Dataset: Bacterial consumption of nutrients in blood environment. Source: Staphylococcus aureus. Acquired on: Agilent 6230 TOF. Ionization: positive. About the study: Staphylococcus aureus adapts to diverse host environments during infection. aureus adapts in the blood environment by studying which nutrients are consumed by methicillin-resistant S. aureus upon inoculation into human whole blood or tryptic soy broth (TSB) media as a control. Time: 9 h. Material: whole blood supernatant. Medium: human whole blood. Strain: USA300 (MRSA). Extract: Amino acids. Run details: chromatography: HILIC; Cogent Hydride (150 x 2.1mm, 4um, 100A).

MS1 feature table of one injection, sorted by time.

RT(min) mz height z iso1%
10.85 258.041 6.9e3 - -
10.86 173.080 3.9e4 - -
10.86 178.128 3.9e4 - -
10.86 111.053 1.5e4 - -
10.86 217.111 1.5e4 - -
10.86 588.417 9.9e3 2 78
10.86 266.167 9.3e3 - -
10.86 185.070 7.3e3 - -
10.88 131.121 2.7e4 - -
10.88 150.136 2.4e4 - -
10.88 120.114 2.1e4 - -
10.88 87.061 1.7e4 - -
10.88 107.051 1.7e4 - -
10.88 125.068 1.6e4 - -
10.88 143.156 1.2e4 - -
10.88 155.133 1.1e4 - -
10.88 158.161 1.1e4 - -
10.88 130.099 1.0e4 - -
10.88 200.000 9.9e3 - -
10.88 127.023 8.5e3 - -
10.88 305.171 8.2e3 - -
10.88 136.122 8.2e3 - -
10.88 172.196 8.0e3 - -
10.88 142.118 7.6e3 - -
10.88 191.058 7.6e3 - -
10.88 365.177 7.3e3 - -
10.88 157.084 6.9e3 - -
10.90 169.090 1.6e4 - -
10.90 265.181 1.6e4 - -
10.90 155.129 1.0e4 - -
10.91 322.190 7.8e3 - -
10.91 142.114 7.2e3 - -
10.91 230.164 6.7e3 - -
10.91 176.149 6.6e3 - -
10.93 108.085 2.0e4 - -
10.93 137.076 1.9e4 - -
10.93 262.189 1.6e4 - -
10.93 107.112 1.6e4 - -
10.93 182.133 1.1e4 - -
10.93 72.086 9.8e3 - -
10.93 116.076 9.8e3 - -
10.93 137.108 7.8e3 - -
10.93 462.868 7.2e3 - -
10.93 295.150 6.8e3 - -
10.95 277.145 1.8e4 - -
10.95 143.151 1.3e4 - -
10.95 305.167 7.9e3 - -
10.96 290.072 1.0e4 - -
10.96 285.171 8.9e3 - -
10.98 166.098 1.0e4 - -
11.05 582.331 1.9e4 - -
11.08 61.053 1.4e4 - -
11.08 304.087 1.0e4 - -
11.11 280.100 2.1e4 - -
11.11 295.215 1.0e4 - -
11.11 296.071 8.4e3 - -
11.13 258.115 2.8e4 - -
11.15 321.204 3.3e4 - -
11.15 146.984 1.7e4 - -
11.16 259.095 1.1e4 - -
11.16 322.201 1.0e4 - -
11.18 232.902 6.9e3 - -
11.20 378.906 1.0e4 - -
11.21 582.331 2.2e4 1 38
11.21 604.315 7.6e3 - -
11.23 116.116 2.7e4 - -
11.23 298.059 1.9e4 - -
11.23 310.919 1.3e4 - -
11.23 293.179 8.3e3 - -
11.25 193.101 6.8e3 - -
11.30 247.170 1.8e4 - -
11.30 95.065 1.8e4 - -
11.30 153.111 7.8e3 - -
11.30 243.132 6.9e3 - -
11.30 280.191 6.8e3 - -
11.31 280.101 3.9e4 - -
11.31 150.134 3.0e4 - -
11.31 136.118 9.4e3 - -
11.33 258.116 3.6e4 - -
11.33 226.957 1.7e4 - -
11.33 157.049 1.1e4 - -
11.33 293.173 9.4e3 - -
11.33 631.284 6.8e3 - -
11.33 268.150 6.7e3 - -
11.35 271.185 3.3e4 - -
11.35 156.051 2.0e4 - -
11.35 153.103 8.7e3 - -
11.35 252.171 7.7e3 - -
11.36 143.120 3.6e4 - -
11.36 164.998 2.2e4 - -
11.36 207.068 1.8e4 - -
11.36 155.131 1.1e4 - -
11.36 170.130 9.3e3 - -
11.36 446.893 7.3e3 - -
11.38 168.109 7.4e3 - -
11.38 183.110 6.8e3 - -
11.40 217.011 6.9e3 - -
11.40 336.322 6.9e3 - -
11.40 128.094 6.9e3 - -
11.41 181.110 3.5e4 - -
11.41 189.059 3.1e4 - -
11.41 69.046 2.9e4 - -
11.41 125.065 2.2e4 - -
11.41 242.933 2.1e4 - -
11.41 265.177 1.8e4 - -
11.41 158.158 1.3e4 - -
11.41 72.084 1.2e4 - -
11.41 130.099 1.1e4 - -
11.41 196.103 7.0e3 - -
11.43 116.119 2.3e4 - -
11.43 157.083 1.1e4 - -
11.43 277.165 8.2e3 - -
11.43 200.121 7.3e3 - -
11.45 189.056 3.3e4 - -
11.45 294.946 1.0e4 - -
11.45 327.132 9.6e3 - -
11.45 90.032 8.3e3 - -
11.45 305.164 7.3e3 - -
11.45 285.112 7.1e3 - -
11.45 362.933 6.9e3 - -
11.46 158.967 2.7e4 - -
11.46 182.139 2.5e4 - -
11.46 162.150 1.3e4 - -
11.46 261.138 1.2e4 - -
11.46 272.191 7.9e3 - -
11.48 109.078 2.3e4 - -
11.48 86.061 9.0e3 - -
11.48 137.110 8.3e3 - -
11.50 110.061 2.2e4 - -
11.50 243.134 1.0e4 - -
11.51 188.207 2.1e4 - -
11.51 142.116 1.8e4 - -
11.51 201.052 1.5e4 - -
11.51 193.104 7.9e3 - -
11.51 255.109 7.1e3 - -
11.53 87.056 2.8e4 - -
11.53 199.996 1.4e4 - -
11.53 251.122 1.2e4 - -
11.55 251.117 1.3e4 - -
11.55 327.136 9.9e3 - -
11.56 337.178 1.5e4 - -
11.56 57.071 8.8e3 - -
11.56 198.125 8.2e3 - -
11.56 287.104 7.9e3 - -
11.56 268.153 7.0e3 - -
11.58 188.206 2.1e4 - -
11.58 293.168 1.3e4 - -
11.58 253.121 6.7e3 - -
11.60 259.143 1.6e4 - -
11.60 319.170 1.1e4 - -
11.60 136.118 9.9e3 - -
11.61 86.096 9.4e3 - -
11.61 277.158 8.4e3 - -
11.63 391.086 8.3e3 - -
11.63 131.574 7.8e3 - -
11.65 269.108 2.7e4 - -
11.65 158.157 1.6e4 - -
11.65 295.210 1.4e4 - -
11.65 430.251 1.1e4 - -
11.65 80.949 7.9e3 - -
11.65 285.117 7.3e3 - -
11.65 279.216 7.2e3 - -
11.65 258.043 7.2e3 - -
11.66 170.129 1.1e4 - -
11.68 251.118 1.4e4 - -
11.68 281.139 8.1e3 - -
11.68 429.319 7.7e3 - -
11.70 706.326 2.1e4 1 38
11.70 722.301 2.1e4 1 42
11.70 447.150 8.9e3 - -
11.70 62.061 8.2e3 - -
11.70 492.325 8.1e3 - -
11.70 279.155 8.1e3 - -
11.71 484.328 1.6e4 - -
11.71 505.192 8.1e3 - -
11.73 169.088 2.6e4 - -
11.73 200.041 1.9e4 - -
11.73 155.127 1.7e4 - -
11.73 216.017 1.2e4 - -
11.73 193.102 9.1e3 - -
11.73 158.090 7.0e3 - -
11.75 266.164 3.9e4 - -
11.75 110.065 3.0e4 - -
11.75 215.129 1.4e4 - -
11.75 194.035 1.2e4 - -
11.75 177.066 1.1e4 - -
11.75 331.155 1.0e4 - -
11.75 166.597 9.4e3 - -
11.75 484.838 8.4e3 - -
11.75 193.039 7.5e3 - -
11.76 405.115 1.7e4 - -
11.76 293.173 1.3e4 - -
11.76 277.167 1.1e4 - -
11.76 273.170 8.8e3 - -
11.76 276.162 8.8e3 - -
11.76 223.141 8.1e3 - -
11.76 492.319 7.2e3 - -
11.78 200.179 3.7e4 1 14
11.78 230.160 2.3e4 - -
11.78 279.158 8.8e3 - -
